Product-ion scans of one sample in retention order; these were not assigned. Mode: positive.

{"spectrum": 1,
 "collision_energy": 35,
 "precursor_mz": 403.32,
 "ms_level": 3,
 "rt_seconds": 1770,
 "peaks": [[367.293, 1000], [385.263, 565], [175.111, 334], [386.372, 246], [369.355, 86], [368.219, 59], [350.045, 58], [232.774, 48], [341.474, 30], [316.124, 29], [343.204, 25], [282.444, 23], [351.392, 22], [156.981, 19], [370.214, 18], [350.655, 17], [229.397, 17], [130.103, 16], [177.809, 15], [212.319, 15], [271.323, 12], [255.451, 11]]}

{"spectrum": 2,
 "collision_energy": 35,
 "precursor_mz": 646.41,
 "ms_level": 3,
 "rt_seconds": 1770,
 "peaks": [[531.411, 1000], [629.434, 160], [513.323, 92], [514.357, 86], [628.421, 15], [573.441, 12], [532.404, 10]]}

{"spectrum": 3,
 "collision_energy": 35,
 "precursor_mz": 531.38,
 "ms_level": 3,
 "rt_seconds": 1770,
 "peaks": [[513.343, 1000], [514.425, 347], [255.174, 52], [496.457, 40], [272.310, 28], [212.265, 11], [242.109, 11], [453.204, 10], [357.156, 10]]}

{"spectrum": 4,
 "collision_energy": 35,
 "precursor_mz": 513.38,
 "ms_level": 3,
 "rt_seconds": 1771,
 "peaks": [[496.319, 1000], [272.178, 859], [255.173, 815], [242.150, 782], [212.096, 544], [452.848, 282], [495.198, 245], [214.138, 201], [472.377, 158], [357.500, 148], [479.251, 126], [166.122, 117], [454.499, 109], [339.348, 104], [477.299, 83], [213.078, 80], [383.307, 72], [478.204, 67], [366.421, 60], [441.853, 55], [260.191, 51], [403.393, 50], [340.317, 49], [367.508, 44], [243.182, 39], [365.376, 38], [175.946, 37], [399.551, 30], [229.212, 27], [343.312, 24], [158.064, 23], [417.209, 21], [380.769, 20], [453.598, 19], [320.939, 17]]}

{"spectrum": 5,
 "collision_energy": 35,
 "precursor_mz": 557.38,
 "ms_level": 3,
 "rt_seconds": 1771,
 "peaks": [[452.260, 1000], [460.267, 964], [539.306, 604], [345.219, 448], [470.304, 324], [323.283, 272], [328.255, 204], [355.286, 163], [226.070, 135], [540.441, 120], [305.219, 119], [424.284, 119], [241.140, 104], [442.212, 87], [258.138, 76], [443.306, 73], [461.274, 69], [240.093, 64], [327.350, 60], [453.280, 58], [363.262, 52], [346.233, 43], [212.082, 31], [194.942, 30], [495.415, 29], [230.080, 22], [309.941, 22], [341.368, 21], [488.273, 21], [521.377, 18], [435.177, 18], [356.171, 16], [425.332, 16], [471.427, 15], [511.269, 14], [364.740, 14]]}

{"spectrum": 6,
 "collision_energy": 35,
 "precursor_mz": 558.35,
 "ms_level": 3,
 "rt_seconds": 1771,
 "peaks": [[453.244, 1000], [461.316, 969], [540.220, 727], [346.252, 411], [460.246, 332], [471.306, 280], [452.336, 259], [328.155, 215], [425.387, 181], [226.123, 165], [324.239, 162], [356.254, 155], [345.230, 151], [470.525, 138], [443.244, 137], [306.310, 127], [323.151, 112], [329.277, 105], [305.319, 70], [241.116, 69], [227.228, 66], [364.296, 64], [327.059, 63], [496.476, 60], [444.209, 59], [442.413, 59], [355.345, 56], [240.229, 54], [213.261, 52], [424.379, 46], [242.089, 46], [541.335, 43], [258.081, 37], [212.076, 34], [309.266, 34], [373.221, 33]]}

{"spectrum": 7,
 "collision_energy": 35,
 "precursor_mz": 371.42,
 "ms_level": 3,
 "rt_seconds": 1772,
 "peaks": [[362.798, 1000], [272.258, 504], [348.817, 345], [315.015, 127], [338.994, 90], [273.332, 49], [363.869, 46], [340.112, 32], [288.508, 17], [357.842, 16], [101.287, 16], [266.223, 15], [226.381, 14], [183.148, 12]]}

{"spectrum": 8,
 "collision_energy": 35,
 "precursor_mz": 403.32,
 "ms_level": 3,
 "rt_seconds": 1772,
 "peaks": [[367.312, 1000], [175.077, 465], [385.274, 403], [386.401, 275], [368.334, 125], [341.357, 112], [263.976, 47], [369.319, 40], [343.251, 39], [316.234, 30], [299.316, 21], [298.032, 19], [222.292, 19], [338.800, 19], [157.178, 18], [158.022, 18], [181.012, 16], [325.387, 15], [324.357, 15], [350.349, 14]]}

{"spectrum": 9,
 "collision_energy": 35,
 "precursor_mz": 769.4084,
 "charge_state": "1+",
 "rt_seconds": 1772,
 "peaks": [[557.337, 1000], [558.349, 868], [665.473, 29], [752.513, 17], [664.450, 14]]}

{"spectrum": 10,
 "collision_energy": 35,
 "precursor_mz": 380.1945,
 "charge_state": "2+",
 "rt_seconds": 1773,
 "peaks": [[371.393, 1000], [403.309, 978], [646.439, 921], [272.207, 489], [362.846, 416], [357.158, 401], [531.394, 317], [339.232, 232], [647.381, 164], [394.105, 127], [488.252, 92], [404.275, 89], [470.157, 85], [348.701, 79], [628.432, 77], [639.370, 70], [247.162, 63], [323.600, 61], [442.128, 61], [244.063, 53], [229.218, 50], [358.172, 49], [629.495, 49], [532.348, 46], [216.110, 46], [340.154, 40], [257.095, 38], [246.365, 34], [514.462, 32], [273.292, 32], [372.287, 32], [627.537, 32], [322.135, 29], [453.139, 29], [329.118, 27], [412.304, 27]]}

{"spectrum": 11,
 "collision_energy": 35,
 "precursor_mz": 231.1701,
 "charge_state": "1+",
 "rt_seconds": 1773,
 "peaks": [[85.907, 1000], [185.025, 731], [213.099, 548], [71.967, 149], [131.991, 133], [118.015, 60], [202.907, 45], [69.006, 13], [215.240, 10]]}

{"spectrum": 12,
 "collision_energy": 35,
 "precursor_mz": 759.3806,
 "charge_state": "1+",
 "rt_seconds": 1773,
 "peaks": [[531.424, 1000], [742.433, 211], [513.344, 179], [741.455, 135], [514.332, 72], [646.444, 45], [357.242, 22], [628.526, 20], [386.236, 16], [611.265, 16], [272.103, 15], [255.280, 12], [629.315, 12], [403.417, 11], [725.549, 11]]}

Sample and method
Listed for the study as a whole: food metagenome, blank sample
Mass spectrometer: LTQ-FT (Thermo Fisher Scientific)
Run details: organism: food metagenome; food: Natto
Title: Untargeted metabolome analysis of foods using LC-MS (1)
